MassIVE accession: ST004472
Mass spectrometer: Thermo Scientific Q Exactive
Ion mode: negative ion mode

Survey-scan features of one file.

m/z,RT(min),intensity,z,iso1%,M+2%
110.899,5.67,2.5e4,-,-,-
108.902,5.68,3.9e4,-,-,-
72.943,5.68,2.2e4,-,-,-
164.010,5.68,1.7e4,-,-,-
250.048,5.68,4.6e4,-,-,-
225.026,5.68,3.8e4,-,-,-
241.030,5.68,1.8e4,-,-,-
150.886,5.69,3.7e4,-,-,-
156.018,5.71,6.2e4,-,-,-
128.999,5.71,5.7e4,-,-,-
118.969,5.71,2.4e4,-,-,-
96.969,5.72,3.9e4,-,-,-
329.922,5.72,2.3e4,-,-,-
309.996,5.73,1.6e4,-,-,-
70.946,5.74,2.5e4,-,-,-
99.962,5.74,2.0e4,-,-,-
303.996,5.75,2.2e4,-,-,-
330.919,5.75,8.8e4,-,-,-
252.045,5.75,3.2e4,-,-,-
275.981,5.75,1.5e4,-,-,-
276.977,5.76,4.6e4,-,-,-
152.883,5.76,3.6e4,-,-,-
251.037,5.76,1.8e4,-,-,-
332.915,5.77,3.9e4,-,-,-
157.061,5.77,1.7e4,-,-,-
94.951,5.78,3.4e4,-,-,-
120.987,5.78,2.0e4,-,-,-
196.842,5.79,5.6e4,-,-,-
221.066,5.79,1.8e4,-,-,-
145.051,5.81,1.8e4,-,-,-
147.023,5.81,2.1e4,-,-,-
283.027,5.86,1.7e4,-,-,-
198.839,5.86,3.7e4,-,-,-
209.949,5.87,5.0e4,-,-,-
119.059,5.89,2.2e4,-,-,-
126.951,5.89,2.1e4,-,-,-
167.038,5.89,1.8e4,-,-,-
145.050,5.90,1.7e4,-,-,-
152.939,5.91,2.9e4,-,-,-
95.013,5.91,1.7e4,-,-,-
121.944,5.92,1.2e5,-,-,-
309.005,5.92,1.8e4,-,-,-
177.905,5.96,4.1e4,-,-,-
95.012,5.96,2.1e4,-,-,-
145.050,5.97,2.0e4,-,-,-
135.045,5.99,7.0e4,-,-,-
94.952,6.00,3.2e4,-,-,-
118.976,6.00,2.0e4,-,-,-
126.860,6.00,1.9e4,-,-,-
120.988,6.00,1.8e4,-,-,-
146.910,6.00,1.7e4,-,-,-
140.964,6.00,1.6e4,-,-,-
95.010,6.02,3.9e4,-,-,-
119.058,6.02,2.4e4,-,-,-
121.072,6.02,2.1e4,-,-,-
155.063,6.02,2.0e4,-,-,-
126.950,6.03,2.2e4,-,-,-
95.011,6.08,3.3e4,-,-,-
145.050,6.11,1.5e4,-,-,-
146.910,6.12,1.6e4,-,-,-
277.066,6.16,3.3e4,-,-,-
339.927,6.19,2.1e4,-,-,-
135.045,6.24,6.9e4,-,-,-
145.051,6.25,1.9e4,-,-,-
178.972,6.25,1.8e4,-,-,-
178.962,6.25,1.6e4,-,-,-
94.951,6.26,3.8e4,-,-,-
126.860,6.26,2.0e4,-,-,-
118.976,6.27,2.2e4,-,-,-
120.987,6.27,2.1e4,-,-,-
146.910,6.27,2.0e4,-,-,-
147.963,6.27,1.8e4,-,-,-
94.950,6.29,4.3e4,-,-,-
120.987,6.29,2.3e4,-,-,-
183.037,6.30,6.5e4,-,-,-
293.014,6.30,1.6e4,-,-,-
147.092,6.33,1.6e4,-,-,-
396.348,6.33,1.6e4,-,-,-
95.010,6.35,4.3e4,-,-,-
119.058,6.35,2.6e4,-,-,-
126.950,6.35,2.4e4,-,-,-
155.063,6.35,2.1e4,-,-,-
189.900,6.43,2.0e4,-,-,-
190.051,6.44,2.1e4,-,-,-
107.036,6.44,1.6e4,-,-,-
119.035,6.45,2.9e4,-,-,-
293.337,6.47,1.7e4,-,-,-
118.976,6.50,2.5e4,-,-,-
120.988,6.51,2.3e4,-,-,-
146.910,6.51,1.8e4,-,-,-
239.129,6.53,2.0e4,-,-,-
94.951,6.53,4.3e4,-,-,-
119.035,6.53,2.6e4,-,-,-
119.058,6.54,2.7e4,-,-,-
126.950,6.54,2.5e4,-,-,-
293.334,6.54,2.3e4,-,-,-
330.156,6.55,2.2e4,-,-,-
331.149,6.57,3.3e4,-,-,-
183.139,6.57,1.6e4,-,-,-
135.045,6.57,7.8e4,-,-,-
